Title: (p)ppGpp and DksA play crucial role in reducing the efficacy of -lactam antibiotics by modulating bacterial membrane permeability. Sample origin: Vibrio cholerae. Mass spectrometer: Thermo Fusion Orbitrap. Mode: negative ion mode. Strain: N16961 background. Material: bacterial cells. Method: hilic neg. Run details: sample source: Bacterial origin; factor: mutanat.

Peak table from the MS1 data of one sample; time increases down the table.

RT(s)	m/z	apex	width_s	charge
601	115.0763	3.4e4	223	-
601	115.0399	3.3e4	19	-
602	328.8174	1.2e4	223	-
602	238.8011	5.0e3	108	-
602	136.9414	4.9e3	144	-
604	384.7839	6.2e3	204	-
606	352.2132	6.4e3	81	-
606	254.8907	6.3e3	206	-
606	72.9929	5.6e3	83	-
606	215.0328	4.9e3	48	-
609	404.7471	5.9e3	76	-
609	167.0713	5.6e3	27	-
609	604.7825	5.2e3	97	-
613	127.0011	4.5e4	18	-
615	129.0192	6.5e3	186	-
615	444.8232	6.0e3	117	-
615	163.0763	5.4e3	108	-
617	264.9136	5.3e3	42	-
617	482.7609	4.8e3	50	-
618	228.8481	1.2e4	175	-
618	466.8703	9.8e3	92	-
618	502.7242	6.3e3	60	-
620	550.8137	8.3e3	112	-
620	136.9226	5.5e3	163	-
620	84.0089	5.4e3	50	-
620	346.0560	4.9e3	25	-
620	111.0086	4.8e3	97	-
620	362.8907	4.8e3	55	-
622	183.1026	5.5e3	236	-
624	426.8008	4.9e3	16	-
625	468.8679	6.6e3	317	-
625	265.1481	6.1e3	282	-
625	386.7815	4.8e3	28	-
627	588.7511	5.9e3	16	-
629	336.9713	5.3e3	106	-
631	646.7935	7.6e3	159	-
631	378.9045	6.1e3	193	-
632	326.8252	1.2e4	376	-
632	90.9356	6.2e3	151	-
632	382.8864	5.3e3	57	-
